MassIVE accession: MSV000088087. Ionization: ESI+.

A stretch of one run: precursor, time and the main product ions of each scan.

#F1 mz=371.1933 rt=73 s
{371.193, 100.00%},{90.977, 19.81%},{129.103, 14.77%},{70.066, 11.46%},{187.108, 10.25%},{203.239, 9.82%},{174.035, 7.79%},{276.977, 7.15%},{167.952, 7.05%},{80.069, 7.00%},{122.071, 6.85%},{75.910, 6.67%},{107.085, 6.49%}

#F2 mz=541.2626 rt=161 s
{541.264, 100.00%},{70.066, 10.94%},{72.081, 7.45%},{89.060, 4.62%},{187.108, 4.56%},{129.103, 4.24%},{84.081, 4.11%},{142.112, 3.92%},{408.127, 3.83%},{136.076, 3.78%},{478.889, 3.78%},{153.839, 3.73%},{84.045, 3.59%},{276.235, 3.57%}

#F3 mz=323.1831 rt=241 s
{323.183, 100.00%},{314.174, 0.50%}

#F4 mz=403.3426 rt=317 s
{403.343, 100.00%},{283.263, 20.62%},{122.072, 19.26%},{81.045, 18.96%},{139.098, 17.50%},{90.977, 13.98%},{284.266, 10.38%},{308.258, 7.29%},{228.132, 7.11%},{81.092, 6.84%},{80.948, 6.49%},{190.019, 6.35%},{200.778, 6.35%},{89.060, 6.09%}

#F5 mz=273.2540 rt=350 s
{228.196, 100.00%},{95.086, 83.87%},{90.977, 80.54%},{193.160, 75.91%},{109.101, 65.22%},{255.174, 59.88%},{123.081, 56.30%},{88.076, 53.18%},{256.263, 49.24%},{175.148, 42.57%},{212.165, 40.55%},{124.087, 37.37%},{148.102, 34.15%},{98.903, 33.19%}

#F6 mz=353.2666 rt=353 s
{353.266, 100.00%},{95.086, 5.86%},{81.070, 5.42%},{91.889, 5.24%},{121.102, 4.63%},{69.070, 4.51%},{209.079, 4.24%},{308.901, 3.81%},{123.081, 3.73%},{231.957, 3.67%},{144.124, 3.43%},{317.721, 3.31%},{74.929, 3.10%},{60.908, 3.09%}

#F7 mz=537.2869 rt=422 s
{537.288, 100.00%},{91.888, 13.51%},{437.270, 9.81%},{449.234, 9.61%},{436.940, 7.60%},{438.276, 7.44%},{471.239, 7.32%},{373.960, 7.20%},{121.101, 7.16%},{392.475, 6.70%},{116.016, 6.46%},{334.183, 6.31%},{203.068, 6.09%},{74.946, 6.02%}

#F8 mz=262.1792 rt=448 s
{262.180, 100.00%},{58.066, 21.68%},{112.087, 10.30%},{57.070, 8.79%},{113.060, 7.44%},{59.061, 6.95%},{127.076, 6.45%},{170.831, 6.25%},{169.086, 5.81%},{96.095, 5.76%},{155.151, 5.65%},{132.171, 5.60%},{161.977, 5.58%}

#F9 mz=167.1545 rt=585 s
{84.960, 100.00%},{167.155, 15.25%},{102.970, 14.93%},{143.997, 5.07%},{125.987, 4.45%},{120.981, 4.03%}
